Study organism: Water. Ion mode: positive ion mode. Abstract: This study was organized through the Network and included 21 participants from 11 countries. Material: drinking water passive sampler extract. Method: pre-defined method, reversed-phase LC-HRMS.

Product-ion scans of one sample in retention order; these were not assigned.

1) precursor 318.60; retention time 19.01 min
	67.0498; 53
	67.0533; 58
	69.0683; 52
	98.9808; 54
	109.0969; 67
	109.0999; 75
	135.0425; 50
	153.0653; 39
	161.0946; 78
	161.0982; 65
	204.0852; 42
	215.0254; 45
	232.0739; 99
	232.0781; 51
	251.0433; 39
	312.3257; 55
	312.3480; 75
	312.3604; 81
	312.3653; 100
	312.3703; 69
	313.3610; 38
	313.3660; 42

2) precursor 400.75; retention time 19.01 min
	89.0585; 22
	164.9175; 64
	164.9247; 46
	180.8896; 18
	180.8952; 26
	180.8990; 30
	184.8877; 18
	186.9127; 18
	186.9165; 18
	283.2594; 100
	283.2641; 89
	283.2759; 23
	311.2920; 19
	311.2994; 16
	324.3223; 25
	324.3273; 25
	324.3324; 20
	327.0787; 20
	385.2349; 19
	385.2927; 20
	399.1794; 23
	399.1851; 20

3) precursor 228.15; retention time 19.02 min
	55.0536; 95
	55.0557; 38
	57.0685; 100
	58.0622; 36
	67.0533; 42
	69.0684; 38
	77.0360; 71
	77.0384; 82
	79.0524; 50
	81.0684; 46
	88.0730; 55
	91.0515; 64
	93.0692; 79
	93.0719; 62
	95.0829; 43
	105.0689; 49
	105.0718; 35
	107.0466; 42
	119.0824; 41
	121.0606; 36
	204.0793; 40
	215.1223; 35

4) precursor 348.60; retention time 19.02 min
	57.0685; 15
	98.9823; 25
	164.9194; 23
	164.9230; 14
	192.0956; 17
	192.1034; 14
	203.0478; 13
	210.1094; 100
	211.1076; 15
	324.3199; 45
	324.3250; 62
	324.3326; 44
	325.3294; 21
	326.9519; 11
	327.0662; 14
	327.0763; 16
	329.2379; 14
	335.1277; 18
	340.3519; 20
	340.3570; 29
	340.3622; 18
	340.3674; 11

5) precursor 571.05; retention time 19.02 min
	89.0573; 19
	133.0839; 19
	164.9140; 48
	164.9248; 33
	180.8934; 24
	306.8523; 16
	514.2164; 74
	515.2291; 32
	515.2546; 42
	515.2769; 40
	516.2653; 24
	519.1751; 22
	530.1915; 16
	531.2361; 100
	532.2299; 27
	532.2460; 31
	533.2375; 18
	547.2054; 43
	547.2251; 28
	549.2137; 18
	557.2968; 20
	559.2770; 22

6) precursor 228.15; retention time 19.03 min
	55.0526; 75
	57.0695; 100
	58.0633; 40
	67.0533; 43
	69.0684; 45
	77.0348; 42
	77.0372; 64
	79.0524; 52
	81.0671; 55
	81.0697; 38
	83.0471; 47
	88.0730; 47
	91.0501; 56
	91.0528; 79
	93.0678; 80
	105.0660; 36
	107.0466; 38
	107.0495; 37
	107.0829; 38
	111.0425; 46
	119.0839; 55
	215.1223; 57

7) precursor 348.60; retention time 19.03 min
	57.0674; 15
	98.9809; 20
	98.9837; 15
	164.9176; 20
	164.9212; 15
	164.9248; 21
	192.0937; 16
	192.0976; 20
	192.1034; 18
	203.0538; 15
	210.1094; 100
	210.1155; 43
	210.1196; 16
	324.3098; 13
	324.3250; 64
	325.3294; 17
	327.0713; 13
	327.0763; 22
	335.1251; 16
	335.1328; 12
	340.3570; 23
	340.3648; 14

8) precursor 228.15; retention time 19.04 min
	55.0526; 100
	57.0685; 97
	58.0643; 55
	67.0533; 45
	69.0696; 59
	77.0372; 75
	79.0500; 56
	79.0537; 61
	83.0842; 43
	88.0757; 77
	91.0502; 58
	91.0529; 89
	93.0678; 92
	95.0871; 45
	105.0675; 61
	105.0704; 47
	107.0466; 60
	111.0426; 42
	119.0840; 46
	120.0557; 44
	121.1008; 43
	215.1223; 63

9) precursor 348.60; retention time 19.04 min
	57.0685; 21
	69.0684; 17
	98.9809; 16
	164.9159; 19
	164.9195; 25
	164.9267; 17
	192.0938; 20
	192.0976; 20
	192.1015; 19
	203.0479; 16
	210.1074; 100
	211.1098; 16
	324.3099; 16
	324.3226; 51
	324.3276; 51
	325.3270; 22
	326.9597; 19
	327.0764; 35
	327.0841; 25
	334.2341; 19
	340.3546; 26
	340.3624; 23

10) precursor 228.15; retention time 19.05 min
	55.0526; 81
	57.0674; 94
	57.0695; 100
	58.0643; 44
	69.0684; 52
	77.0372; 98
	77.0397; 50
	79.0525; 56
	81.0672; 44
	81.0697; 47
	88.0744; 42
	91.0515; 75
	91.0555; 43
	93.0665; 82
	93.0692; 68
	95.0830; 43
	105.0704; 59
	107.0452; 40
	107.0495; 52
	111.0426; 39
	155.0693; 40
	215.1244; 50

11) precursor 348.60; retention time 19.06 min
	57.0685; 15
	98.9795; 20
	98.9823; 21
	164.9141; 13
	164.9177; 19
	164.9249; 16
	164.9285; 12
	192.0976; 29
	203.0559; 20
	210.1095; 100
	211.1077; 12
	324.3226; 38
	324.3276; 56
	325.3245; 13
	325.3296; 12
	327.0815; 18
	327.0891; 20
	332.3299; 12
	334.2366; 15
	340.3520; 22
	340.3598; 20
	340.3701; 13

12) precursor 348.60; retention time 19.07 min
	57.0705; 14
	98.9836; 26
	164.9175; 26
	185.0423; 10
	186.9088; 18
	192.0955; 24
	203.0517; 26
	210.1093; 100
	211.1095; 12
	211.1177; 17
	324.3273; 76
	325.3267; 13
	326.9670; 18
	327.0787; 13
	331.2096; 11
	331.3322; 11
	332.3270; 13
	334.2440; 10
	335.1223; 17
	335.1403; 12
	340.3568; 32
	341.3572; 10

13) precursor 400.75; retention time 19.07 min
	80.9471; 22
	109.0999; 20
	133.0871; 23
	164.9193; 64
	164.9229; 66
	164.9265; 32
	164.9301; 22
	164.9337; 26
	180.9066; 20
	186.9088; 29
	186.9127; 21
	283.2617; 100
	283.2665; 82
	284.2620; 27
	284.2668; 24
	311.2944; 21
	324.3222; 23
	324.3273; 23
	327.0710; 20
	327.0761; 21
	327.0812; 28
	385.2321; 22

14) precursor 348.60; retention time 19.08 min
	98.9822; 18
	154.1196; 9
	164.9193; 23
	186.9108; 10
	192.0974; 31
	203.0517; 14
	210.1072; 100
	211.1136; 9
	324.3248; 52
	325.3343; 14
	326.9619; 11
	327.0761; 21
	328.0848; 10
	329.2428; 10
	330.3339; 12
	331.2071; 10
	332.3296; 10
	335.1197; 11
	340.3517; 22

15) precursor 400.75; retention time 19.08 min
	80.9458; 23
	109.0984; 18
	164.9193; 60
	164.9265; 34
	180.8896; 17
	180.8933; 28
	186.9127; 38
	283.2547; 54
	283.2641; 100
	284.2620; 19
	284.2668; 19
	287.1284; 19
	311.2920; 22
	324.3222; 22
	324.3324; 22
	327.0761; 18
	327.0837; 17
	327.0888; 22
	369.1230; 17
	385.2348; 20
	399.1654; 24
	399.1766; 28

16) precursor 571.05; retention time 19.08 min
	89.0585; 29
	133.0855; 39
	164.9175; 52
	180.8952; 28
	306.8521; 29
	327.1980; 24
	514.2192; 41
	515.2193; 24
	515.2703; 59
	516.2618; 33
	531.2358; 94
	532.2328; 40
	533.2307; 27
	547.2182; 43
	548.2334; 28
	559.2833; 100
	560.2864; 37
	560.2997; 28
	561.2903; 23

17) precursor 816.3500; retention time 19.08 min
	89.0585; 61
	133.0839; 100
	177.1126; 62
	221.1346; 16
	459.2793; 59
	460.2787; 15
	503.3017; 33
	504.3100; 15
	644.4935; 88
	645.4846; 24
	649.4567; 46
	665.4127; 26
	665.4381; 23
	666.4415; 20
	688.5176; 79
	689.5273; 27
	693.4772; 49
	694.4720; 17
	709.4421; 32
	709.4645; 29

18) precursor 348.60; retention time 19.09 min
	98.9809; 15
	98.9837; 24
	164.9193; 26
	164.9247; 14
	192.0975; 20
	192.1014; 18
	203.0537; 15
	210.1073; 100
	211.1096; 12
	211.1178; 13
	304.2633; 16
	324.3274; 54
	324.3426; 18
	325.3242; 14
	326.9696; 14
	327.0737; 14
	327.0813; 15
	332.3297; 17
	335.1198; 17
	335.1249; 14
	340.3517; 13
	340.3569; 29

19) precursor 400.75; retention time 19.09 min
	71.0849; 10
	89.0559; 19
	111.0440; 12
	164.9193; 49
	180.8915; 15
	184.8858; 13
	186.9146; 24
	283.2642; 100
	284.2645; 24
	287.1260; 17
	309.2742; 14
	311.2945; 25
	324.3223; 19
	327.0787; 19
	375.2437; 14
	379.2190; 13
	383.3059; 11
	385.2294; 11
	385.2900; 10
	391.3066; 10
	399.1711; 17
	399.1880; 16

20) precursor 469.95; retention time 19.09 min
	89.0559; 83
	133.0823; 80
	142.9377; 28
	164.9121; 43
	164.9229; 100
	177.1126; 36
	180.8972; 34
	306.8546; 30
	441.2968; 54
	443.2157; 62
	443.2364; 34
	444.3809; 45
	448.2720; 35
	455.3108; 83
	456.3148; 31
	457.3530; 83
	459.1772; 83
	459.2824; 36
	460.1824; 32
	463.3045; 38

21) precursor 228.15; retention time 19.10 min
	55.0525; 77
	57.0674; 100
	57.0695; 96
	67.0533; 42
	69.0660; 38
	77.0360; 68
	77.0384; 58
	79.0524; 48
	88.0743; 37
	91.0515; 72
	91.0541; 62
	93.0678; 73
	93.0705; 70
	95.0815; 41
	95.0870; 36
	105.0689; 45
	109.0999; 36
	111.0410; 44
	119.0824; 47
	120.0556; 47
	155.0674; 48
	215.1242; 55

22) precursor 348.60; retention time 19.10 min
	57.0706; 20
	98.9823; 16
	164.9175; 34
	164.9211; 18
	164.9247; 15
	180.8934; 16
	192.0956; 27
	192.1033; 16
	203.0497; 15
	203.0537; 16
	210.1093; 100
	211.1096; 20
	324.3198; 58
	324.3249; 51
	325.3268; 18
	325.3318; 15
	326.9620; 15
	326.9670; 22
	327.0737; 20
	327.0787; 35
	340.3569; 27
	340.3647; 18

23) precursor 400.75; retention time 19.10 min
	164.9157; 49
	164.9229; 45
	164.9283; 26
	180.8915; 26
	184.8839; 28
	186.9051; 26
	186.9146; 24
	283.2500; 33
	283.2618; 100
	283.2665; 70
	284.2668; 37
	311.2871; 23
	311.2945; 20
	324.3173; 26
	324.3223; 22
	327.0711; 22
	327.0787; 26
	372.3613; 29
	383.1960; 21
	385.2349; 20
	399.1711; 21
	399.1823; 23

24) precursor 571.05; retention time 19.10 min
	133.0823; 14
	164.9157; 31
	180.8915; 18
	306.8473; 13
	514.2162; 18
	515.2289; 14
	515.2640; 20
	516.2651; 18
	531.2456; 47
	532.2394; 18
	532.2556; 16
	547.2249; 26
	559.2901; 100
	560.2998; 46
	561.2938; 18

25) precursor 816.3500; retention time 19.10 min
	89.0559; 37
	133.0855; 100
	177.1145; 40
	356.0760; 22
	459.2734; 61
	503.3081; 31
	644.4972; 54
	645.4955; 25
	649.4497; 41
	650.4411; 22
	650.4697; 22
	665.4238; 36
	666.4344; 22
	688.5178; 58
	689.5164; 23
	693.4811; 56
	694.4722; 21
	709.4534; 43
	710.4484; 23

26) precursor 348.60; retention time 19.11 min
	98.9795; 17
	98.9823; 21
	164.9158; 22
	164.9230; 16
	164.9284; 19
	192.0956; 21
	192.0995; 33
	210.1074; 100
	324.3174; 32
	324.3275; 54
	324.3351; 25
	326.9647; 23
	327.0688; 16
	327.0789; 22
	327.0840; 24
	329.2456; 22
	332.3375; 36
	335.1200; 17
	335.1251; 20
	335.1303; 20
	340.3519; 18
	340.3623; 27

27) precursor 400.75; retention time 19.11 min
	69.0672; 14
	95.0829; 15
	105.0675; 18
	109.0985; 19
	133.0840; 16
	164.9176; 83
	180.8972; 27
	184.8859; 21
	186.9052; 16
	186.9128; 17
	283.2478; 20
	283.2643; 100
	284.2670; 38
	297.2836; 17
	311.2996; 26
	324.3225; 20
	327.0764; 34
	375.2602; 17
	383.3143; 16
	385.2930; 18
	387.2243; 16
	399.1797; 23

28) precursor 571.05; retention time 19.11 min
	133.0840; 10
	164.9194; 18
	306.8450; 10
	306.8548; 10
	322.8276; 10
	514.2228; 13
	515.2643; 20
	531.2394; 35
	532.2397; 10
	547.2153; 16
	547.2449; 11
	559.2870; 100
	560.2968; 27
	560.3167; 18
	561.2874; 16

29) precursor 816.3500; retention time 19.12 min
	89.0573; 44
	133.0840; 100
	177.1090; 42
	459.2797; 62
	503.3146; 28
	644.4940; 51
	649.4572; 54
	650.4414; 26
	650.4665; 23
	665.4277; 65
	666.4457; 31
	688.5145; 32
	688.5329; 35
	689.5168; 39
	693.4888; 53
	694.4799; 22
	709.4464; 35

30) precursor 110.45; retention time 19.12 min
	51.0212; 17
	53.0361; 7
	55.0161; 7
	55.0526; 30
	57.0324; 5
	58.0643; 100
	59.0677; 8
	59.0720; 26
	62.9276; 39
	64.9255; 10
	65.0363; 33
	66.0330; 6
	67.0533; 33
	69.0439; 7
	69.0672; 6
	77.0372; 29
	79.0537; 22
	80.9737; 17
	81.0684; 10
	81.0722; 6
	91.0528; 33
	93.0448; 13

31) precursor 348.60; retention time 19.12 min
	98.9837; 20
	164.9176; 26
	164.9284; 20
	192.0937; 33
	192.0976; 21
	192.1015; 17
	203.0498; 16
	210.1013; 42
	210.1074; 100
	210.1135; 80
	211.1138; 16
	324.3200; 42
	324.3250; 57
	325.3219; 15
	327.0713; 17
	327.0789; 17
	327.0815; 17
	335.1226; 18
	340.3467; 16
	340.3545; 27
	340.3597; 21
	345.2304; 18

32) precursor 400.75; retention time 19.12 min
	89.0599; 19
	109.1029; 18
	133.0840; 18
	164.9140; 38
	164.9194; 63
	164.9230; 44
	164.9320; 24
	180.8897; 33
	180.8972; 21
	186.9071; 32
	186.9147; 19
	283.2620; 100
	283.2738; 44
	284.2622; 20
	284.2670; 18
	284.2741; 23
	311.2897; 18
	324.3250; 20
	327.0789; 35
	399.1657; 25
	399.1769; 19
	399.1826; 21

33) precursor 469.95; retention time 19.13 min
	89.0599; 95
	133.0840; 100
	149.0249; 16
	164.9158; 50
	164.9230; 40
	177.1071; 49
	180.8972; 30
	306.8573; 17
	441.2882; 27
	441.3029; 39
	443.2071; 38
	443.2367; 22
	444.1888; 16
	448.2663; 18
	455.3170; 41
	456.3181; 17
	457.3412; 65
	458.3505; 16
	459.1804; 44
	459.2737; 22
	460.1796; 19

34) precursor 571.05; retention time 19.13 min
	89.0573; 9
	133.0807; 14
	133.0872; 9
	164.9212; 18
	180.8935; 8
	306.8573; 8
	328.8407; 8
	514.2101; 9
	515.2611; 17
	531.2329; 25
	532.2462; 9
	533.2408; 9
	547.2153; 10
	557.3168; 8
	559.2904; 100
	560.3034; 27
	561.2974; 13

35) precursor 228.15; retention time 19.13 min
	55.0515; 100
	57.0663; 65
	57.0684; 79
	57.0716; 62
	67.0521; 40
	69.0683; 42
	77.0359; 59
	77.0384; 67
	79.0524; 71
	81.0671; 61
	83.0470; 44
	91.0487; 43
	91.0527; 80
	93.0691; 86
	95.0815; 41
	105.0659; 46
	107.0480; 45
	111.0424; 41
	117.0688; 40
	119.0869; 46
	120.0524; 50
	215.1262; 48

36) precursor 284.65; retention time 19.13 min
	55.0515; 50
	55.0536; 62
	57.0695; 88
	57.0727; 41
	60.0797; 39
	69.0683; 56
	81.0696; 46
	83.0854; 42
	95.0842; 47
	97.0974; 40
	109.1013; 44
	121.0991; 44
	149.0179; 45
	164.9156; 61
	164.9229; 50
	169.9215; 44
	201.0422; 97
	201.0462; 97
	279.0881; 65
	279.0928; 100
	279.0999; 40
	282.2796; 40

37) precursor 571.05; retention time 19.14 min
	89.0559; 13
	133.0790; 10
	164.9156; 15
	306.8569; 8
	415.2549; 8
	514.2286; 8
	515.2606; 16
	531.2453; 23
	532.2391; 10
	547.2181; 13
	547.2443; 10
	559.2599; 10
	559.2931; 100
	560.2896; 24
	561.2835; 15
	561.3001; 11

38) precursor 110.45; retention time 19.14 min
	51.0221; 12
	53.0381; 7
	55.0171; 5
	55.0536; 27
	57.0673; 5
	58.0643; 100
	59.0720; 25
	62.9276; 36
	64.9254; 9
	65.0374; 21
	66.0318; 5
	67.0532; 27
	69.0415; 5
	69.0438; 6
	77.0384; 22
	79.0524; 13
	79.0561; 11
	80.9710; 15
	81.0671; 6
	91.0527; 26
	93.0433; 16
	93.0461; 12

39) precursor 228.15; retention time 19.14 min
	55.0525; 92
	57.0673; 100
	58.0643; 29
	67.0532; 49
	69.0683; 35
	77.0347; 31
	77.0371; 55
	79.0524; 50
	81.0671; 38
	83.0470; 29
	91.0527; 56
	93.0691; 69
	95.0842; 36
	105.0674; 31
	107.0436; 38
	107.0480; 39
	109.0998; 30
	111.0395; 34
	119.0838; 37
	155.0673; 31
	207.0296; 32
	215.1221; 56

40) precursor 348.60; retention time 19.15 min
	57.0663; 11
	73.0452; 13
	98.9822; 20
	164.9193; 31
	184.8857; 12
	192.0954; 21
	203.0456; 14
	203.0556; 12
	210.1071; 100
	211.1095; 19
	324.3196; 46
	325.3291; 15
	326.9618; 16
	327.0710; 23
	331.2172; 13
	332.3295; 15
	334.2310; 12
	335.1222; 14
	340.3619; 21
	341.3571; 13
	343.2219; 14
	345.2300; 18

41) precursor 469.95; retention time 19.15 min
	89.0598; 100
	133.0854; 78
	149.0179; 17
	164.9174; 43
	177.1125; 32
	180.8989; 23
	184.8895; 16
	306.8643; 17
	441.2936; 38
	443.1978; 27
	443.2391; 21
	455.3076; 36
	456.3176; 23
	457.3498; 71
	458.3470; 19
	458.3621; 22
	459.1829; 46
	459.2822; 16
	460.1912; 17

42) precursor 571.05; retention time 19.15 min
	164.9229; 14
	180.8970; 11
	306.8520; 9
	515.2637; 15
	515.2797; 12
	519.1683; 7
	531.2291; 25
	532.2488; 14
	533.2338; 8
	547.2115; 11
	547.2312; 11
	559.2898; 100
	560.2928; 24
	561.2902; 10

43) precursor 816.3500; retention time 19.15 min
	89.0572; 47
	133.0854; 100
	177.1107; 41
	459.2762; 57
	644.4933; 84
	645.4844; 36
	649.4601; 63
	650.4443; 23
	650.4586; 35
	665.4234; 48
	666.4377; 28
	667.4238; 21
	688.5175; 36
	693.4807; 29
	694.4755; 19
	709.4269; 25
	709.4568; 24
	711.3912; 21

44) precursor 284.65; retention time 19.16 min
	55.0525; 97
	57.0684; 97
	57.0705; 100
	57.0727; 40
	69.0660; 53
	71.0825; 51
	81.0721; 41
	95.0829; 40
	95.0856; 41
	107.0886; 43
	109.0954; 51
	109.0998; 41
	121.1007; 55
	149.0213; 42
	164.9175; 89
	164.9211; 69
	169.9197; 41
	201.0403; 92
	201.0443; 87
	201.0482; 94
	250.9677; 50
	279.0929; 82

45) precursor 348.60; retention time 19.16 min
	98.9836; 13
	164.9193; 21
	164.9229; 24
	184.8857; 14
	192.0974; 21
	203.0456; 13
	203.0496; 14
	203.0596; 13
	210.1113; 100
	211.1095; 17
	324.3222; 42
	324.3273; 34
	324.3374; 21
	326.9669; 12
	327.0761; 17
	332.3270; 17
	335.1300; 12
	340.3516; 23
	340.3568; 22
	340.3620; 14
	340.3672; 14
	345.2379; 12

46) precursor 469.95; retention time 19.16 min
	89.0585; 33
	133.0855; 37
	164.9175; 80
	180.8933; 32
	184.8838; 21
	306.8570; 22
	441.2967; 39
	443.1801; 27
	443.2038; 31
	443.2156; 33
	444.1884; 21
	448.2718; 31
	455.3107; 68
	456.3267; 22
	457.3409; 100
	458.3471; 24
	459.1830; 70
	461.1946; 21

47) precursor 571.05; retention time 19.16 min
	89.0559; 6
	133.0855; 10
	164.9175; 18
	514.2192; 6
	515.2798; 9
	516.2617; 6
	519.1716; 6
	531.2390; 18
	532.2392; 9
	547.2149; 13
	547.2379; 7
	559.2866; 100
	560.2963; 24
	561.2869; 10

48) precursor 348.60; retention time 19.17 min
	57.0695; 20
	98.9794; 24
	98.9836; 23
	164.9157; 28
	164.9211; 25
	192.0935; 22
	192.0994; 24
	203.0536; 26
	210.1072; 100
	210.1174; 38
	324.3222; 53
	324.3273; 47
	324.3374; 25
	324.3424; 18
	326.9669; 21
	327.0735; 23
	327.0812; 19
	335.1223; 21
	335.1274; 17
	340.3542; 24
	340.3594; 23
	340.3672; 23

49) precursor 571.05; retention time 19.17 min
	89.0585; 14
	133.0871; 14
	164.9193; 16
	180.8952; 9
	306.8521; 8
	415.2549; 10
	515.2670; 13
	531.2390; 23
	547.2181; 9
	547.2346; 10
	559.2932; 100
	560.2930; 32
	561.2936; 9

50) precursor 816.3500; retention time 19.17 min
	89.0572; 20
	133.0838; 100
	177.1126; 47
	459.2763; 56
	459.2883; 52
	460.2786; 16
	644.4970; 49
	645.5024; 21
	649.4495; 71
	650.4337; 32
	650.4838; 21
	665.4344; 80
	666.4197; 24
	688.5360; 17
	693.4808; 25
	709.4570; 31
	747.4791; 16
	791.1501; 27
	797.5042; 15

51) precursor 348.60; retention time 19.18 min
	98.9809; 19
	164.9176; 26
	164.9230; 17
	186.9128; 18
	192.0937; 15
	192.0975; 27
	192.1014; 17
	203.0518; 15
	210.1053; 76
	210.1114; 100
	211.1076; 19
	324.3123; 17
	324.3250; 56
	324.3351; 31
	325.3294; 16
	326.9621; 24
	327.0712; 18
	327.0865; 18
	337.2383; 19
	340.3492; 22
	340.3570; 41
	340.3648; 23

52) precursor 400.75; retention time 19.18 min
	89.0546; 17
	89.0586; 35
	133.0807; 18
	133.0839; 28
	164.9194; 85
	180.8859; 18
	180.8934; 19
	184.8839; 22
	283.2595; 65
	283.2666; 100
	283.2761; 30
	284.2622; 19
	284.2693; 29
	297.2763; 29
	311.2896; 19
	324.3250; 21
	327.0712; 28
	375.2438; 25
	375.2547; 18
	381.2529; 18
	385.2378; 17
	399.1797; 27

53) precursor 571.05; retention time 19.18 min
	89.0573; 11
	133.0856; 12
	164.9212; 24
	180.8897; 11
	306.8596; 12
	322.8275; 11
	415.2523; 20
	514.2227; 10
	515.2673; 26
	531.2360; 28
	531.2554; 30
	532.2493; 11
	547.2251; 16
	547.2415; 15
	559.2903; 100
	560.2966; 31
	561.2873; 18

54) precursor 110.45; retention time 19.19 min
	51.0222; 17
	53.0382; 8
	55.0536; 29
	57.0324; 5
	58.0643; 100
	59.0720; 27
	62.9276; 36
	62.9610; 5
	64.9243; 8
	64.9266; 9
	65.0375; 26
	66.0318; 6
	67.0521; 31
	69.0684; 6
	70.0636; 5
	77.0372; 23
	79.0537; 25
	80.0478; 5
	80.9724; 15
	81.0684; 8
	91.0528; 29
	93.0421; 18

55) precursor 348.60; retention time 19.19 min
	57.0685; 12
	73.0452; 12
	98.9823; 16
	164.9158; 24
	164.9194; 25
	164.9230; 19
	164.9266; 16
	184.8858; 16
	192.0956; 15
	192.1014; 15
	203.0498; 13
	203.0578; 13
	210.1094; 100
	324.3199; 28
	324.3275; 43
	325.3345; 13
	326.9671; 20
	327.0687; 15
	327.0763; 15
	335.1251; 16
	340.3492; 17
	340.3622; 19

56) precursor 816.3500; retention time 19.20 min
	89.0573; 51
	133.0856; 62
	177.1108; 23
	459.2796; 42
	460.2849; 18
	503.3082; 18
	644.4867; 44
	644.5010; 72
	645.4778; 17
	645.5063; 22
	649.4427; 100
	650.4556; 40
	665.4240; 67
	666.4383; 26
	667.4352; 20
	688.5143; 20
	693.4961; 19
	791.1545; 19

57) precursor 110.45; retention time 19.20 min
	51.0212; 13
	53.0361; 6
	55.0536; 34
	58.0644; 100
	59.0710; 33
	62.9277; 44
	64.9255; 9
	65.0375; 26
	66.0307; 6
	66.0330; 7
	67.0522; 22
	69.0439; 9
	69.0684; 8
	77.0373; 26
	79.0525; 25
	80.9699; 14
	80.9724; 15
	80.9749; 12
	81.0672; 7
	91.0515; 24
	93.0408; 14
	93.0435; 13

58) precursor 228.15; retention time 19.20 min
	55.0516; 66
	55.0536; 91
	57.0674; 100
	57.0706; 88
	67.0522; 67
	77.0373; 82
	79.0512; 71
	81.0672; 61
	81.0697; 54
	91.0529; 77
	93.0665; 82
	93.0706; 68
	98.9823; 44
	105.0704; 46
	107.0467; 43
	111.0411; 41
	120.0526; 41
	121.0622; 48
	155.0675; 55
	165.0511; 42
	215.1244; 57
	215.1285; 68

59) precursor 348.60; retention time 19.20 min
	98.9782; 29
	98.9823; 30
	164.9159; 31
	164.9195; 33
	192.0957; 34
	203.0479; 16
	203.0539; 15
	210.1075; 86
	210.1115; 100
	211.1118; 21
	324.3226; 41
	324.3353; 30
	325.3245; 14
	326.9597; 15
	327.0765; 21
	327.0816; 17
	327.0892; 14
	331.2023; 14
	340.3521; 27
	340.3598; 15
	340.3676; 16
	340.3961; 14

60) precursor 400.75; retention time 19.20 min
	89.0560; 32
	89.0586; 30
	133.0824; 55
	133.0872; 27
	164.9177; 64
	164.9249; 46
	164.9285; 22
	180.8973; 27
	186.9091; 23
	283.2502; 33
	283.2621; 100
	283.2668; 70
	297.2740; 24
	297.2789; 24
	311.2898; 23
	327.0714; 22
	327.0816; 21
	372.3481; 20
	375.2522; 22
	383.3145; 32
	385.2380; 19
	385.2904; 20
